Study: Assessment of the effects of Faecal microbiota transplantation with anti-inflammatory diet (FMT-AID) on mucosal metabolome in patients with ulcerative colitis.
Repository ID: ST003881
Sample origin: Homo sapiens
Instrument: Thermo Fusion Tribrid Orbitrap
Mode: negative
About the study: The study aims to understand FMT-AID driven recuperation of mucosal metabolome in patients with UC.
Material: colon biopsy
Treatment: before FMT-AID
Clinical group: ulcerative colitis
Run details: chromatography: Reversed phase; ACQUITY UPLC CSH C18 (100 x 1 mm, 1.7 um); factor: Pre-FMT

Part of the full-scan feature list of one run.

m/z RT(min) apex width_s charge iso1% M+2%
311.0812 9.62 1.5e4 11 - - -
217.1445 9.62 1.5e4 11 - - -
417.1439 9.62 1.4e4 11 - - -
567.2999 9.65 7.7e4 64 1 35 -
339.1814 9.65 5.1e4 9 - - -
549.2891 9.65 4.4e4 95 1 29 -
485.2217 9.65 3.9e4 80 1 45 -
507.3326 9.65 3.1e4 14 - - -
244.1378 9.65 2.7e4 7 - - -
341.1429 9.65 2.4e4 120 - - -
515.1529 9.65 1.6e4 50 - - -
377.2335 9.68 2.8e4 11 - - -
355.2490 9.68 2.5e4 11 - - -
267.1604 9.68 2.1e4 18 - - -
327.1641 9.68 1.4e4 166 - - -
583.2948 9.68 1.4e4 46 - - -
509.2583 9.68 1.3e4 9 - - -
585.3111 9.68 1.1e4 11 - - -
397.2596 9.71 8.3e4 14 1 25 -
343.1399 9.71 5.9e4 9 - - -
391.2623 9.71 5.7e4 13 - - -
411.2753 9.71 4.8e4 9 - - -
255.1603 9.71 2.9e4 11 - - -
397.2265 9.71 2.1e4 14 - - -
450.2992 9.71 2.0e4 16 - - -
510.2902 9.71 1.6e4 11 - - -
401.2909 9.71 1.5e4 16 - - -
573.3108 9.71 1.5e4 9 - - -
513.2717 9.71 1.4e4 14 - - -
446.1938 9.71 1.3e4 11 - - -
415.3218 9.71 1.3e4 11 - - -
413.2181 9.74 7.1e4 7 - - -
381.2648 9.74 4.2e4 18 - - -
357.2648 9.74 3.2e4 9 - - -
179.0713 9.74 2.9e4 14 - - -
226.9660 9.74 2.7e4 70 - - -
327.2330 9.74 2.6e4 18 - - -
171.1026 9.74 1.2e4 16 - - -
383.1841 9.77 2.6e4 7 - - -
201.1132 9.77 1.3e4 9 - - -
387.1945 9.80 5.4e4 9 - - -
331.1916 9.80 4.3e4 7 - - -
213.1497 9.80 4.0e4 9 - - -
373.1851 9.80 2.9e4 11 - - -
130.9288 9.80 1.2e4 18 - - -
349.2021 9.83 6.1e4 7 - - -
535.2656 9.83 4.9e4 7 - - -
173.1183 9.83 1.4e4 20 - - -
271.2280 9.83 1.4e4 11 - - -
476.1826 9.83 1.1e4 7 - - -
464.3018 9.86 4.7e4 7 - - -
257.1759 9.88 5.8e4 13 - - -
222.0773 9.88 4.8e4 7 - - -
508.1758 9.88 3.5e4 7 - - -
359.2228 9.88 3.0e4 16 - - -
465.3048 9.88 2.8e4 120 - - -
369.1742 9.91 6.0e4 150 - - -
241.1446 9.91 5.0e4 13 - - -
355.1675 9.91 3.1e4 68 - - -
642.4052 9.91 1.8e4 27 - - -
384.1488 9.91 1.7e4 73 - - -
168.0301 9.91 1.2e4 18 - - -
361.2384 9.94 7.8e4 9 - - -
553.3210 9.94 6.0e4 152 - - -
374.3277 9.94 5.3e4 7 - - -
525.2893 9.94 5.0e4 70 1 42 -
480.3096 9.94 4.4e4 18 - - -
487.2372 9.94 4.3e4 80 - - -
281.1549 9.94 3.6e4 7 - - -
470.2301 9.94 3.6e4 63 - - -
343.2128 9.94 3.3e4 11 - - -
493.2244 9.94 2.8e4 73 - - -
555.3000 9.94 2.2e4 132 - - -
193.0999 9.94 1.7e4 34 - - -
383.1535 9.94 1.6e4 143 - - -
525.2534 9.94 1.5e4 68 - - -
573.3108 9.94 1.3e4 18 - - -
444.2143 9.94 1.1e4 9 - - -
201.1496 9.97 8.2e4 9 - - -
334.0910 9.97 7.4e4 5 - - -
243.1967 9.97 5.5e4 9 - - -
353.1279 9.97 5.1e4 11 - - -
489.3587 9.97 3.3e4 48 - - -
376.9855 9.97 1.7e4 7 - - -
171.1026 9.97 1.3e4 16 - - -
413.1854 10.00 5.7e4 11 - - -
91.0050 10.00 4.1e4 57 - - -
457.1572 10.00 3.7e4 11 - - -
91.0056 10.00 3.6e4 11 - - -
431.2110 10.00 1.6e4 64 - - -
585.3106 10.00 1.4e4 13 - - -
392.1830 10.00 1.4e4 41 - - -
157.0869 10.00 1.3e4 29 - - -
309.2073 10.03 4.5e4 11 - - -
118.9267 10.03 3.6e4 569 - - -
565.2843 10.03 3.3e4 91 - - -
408.1611 10.03 3.3e4 21 - - -
380.1597 10.03 2.8e4 38 - - -
255.1245 10.03 1.8e4 38 - - -
488.2408 10.03 1.6e4 18 - - -
